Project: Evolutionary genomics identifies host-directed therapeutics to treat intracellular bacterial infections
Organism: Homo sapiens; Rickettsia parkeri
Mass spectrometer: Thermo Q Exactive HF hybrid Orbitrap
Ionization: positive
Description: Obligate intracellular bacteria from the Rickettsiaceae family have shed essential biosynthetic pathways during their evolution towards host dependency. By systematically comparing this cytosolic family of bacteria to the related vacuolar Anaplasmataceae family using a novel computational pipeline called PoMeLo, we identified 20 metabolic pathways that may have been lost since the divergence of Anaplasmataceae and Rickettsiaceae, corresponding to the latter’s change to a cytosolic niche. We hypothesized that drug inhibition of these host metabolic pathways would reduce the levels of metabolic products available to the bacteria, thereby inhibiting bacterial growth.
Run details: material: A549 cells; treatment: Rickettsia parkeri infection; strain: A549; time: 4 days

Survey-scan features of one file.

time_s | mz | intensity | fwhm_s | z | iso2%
717 | 1017.8822 | 3.0e6 | 8 | - | -
717 | 939.8356 | 2.2e6 | 5 | - | -
717 | 908.8642 | 2.1e6 | 4 | - | -
717 | 930.8864 | 2.0e6 | 6 | 1 | -
717 | 991.9335 | 1.3e6 | 5 | - | -
717 | 253.2350 | 9.3e5 | 5 | 2 | -
717 | 1076.9559 | 8.3e5 | 8 | 1 | -
717 | 1018.9714 | 7.2e6 | 4 | 1 | 20
717 | 1004.9574 | 6.7e6 | 4 | 1 | 19
717 | 909.8678 | 2.0e6 | 3 | 1 | -
717 | 521.5128 | 1.5e6 | 84 | - | -
717 | 689.6435 | 1.1e6 | 4 | - | -
717 | 253.2265 | 1.1e6 | 6 | 2 | -
718 | 966.8499 | 3.8e6 | 6 | 1 | -
718 | 565.5677 | 1.9e6 | 25 | - | -
718 | 538.5392 | 8.4e5 | 18 | - | -
718 | 666.6877 | 1.8e6 | 52 | 1 | -
718 | 993.8703 | 1.5e6 | 4 | - | -
718 | 940.8364 | 1.0e6 | 3 | - | -
719 | 1006.9159 | 1.8e6 | 4 | 1 | -
719 | 764.5748 | 8.8e6 | 79 | - | -
719 | 751.5625 | 4.2e6 | 82 | - | -
719 | 1123.0362 | 2.8e6 | 6 | 1 | -
719 | 624.6410 | 1.6e6 | 62 | 1 | -
719 | 956.9024 | 1.1e6 | 6 | 1 | -
719 | 639.6598 | 9.1e5 | 57 | - | -
720 | 1109.0210 | 2.4e6 | 6 | 1 | -
720 | 652.6722 | 1.3e6 | 54 | - | -
720 | 1135.0362 | 1.0e6 | 6 | 1 | -
720 | 1062.9404 | 7.8e6 | 17 | 1 | -
720 | 1045.9271 | 1.5e6 | 6 | - | -
720 | 1044.9296 | 1.4e6 | 4 | - | -
720 | 664.5879 | 1.1e6 | 75 | - | -
720 | 645.6184 | 8.9e5 | 4 | 1 | -
721 | 1018.9156 | 5.6e6 | 3 | 1 | -
721 | 989.9680 | 3.6e6 | 2 | 1 | -
721 | 897.8246 | 1.9e6 | 3 | 1 | 24
721 | 979.8667 | 1.4e6 | 4 | 1 | -
721 | 1043.8976 | 1.3e6 | 5 | - | -
721 | 1005.8818 | 1.2e6 | 4 | 1 | -
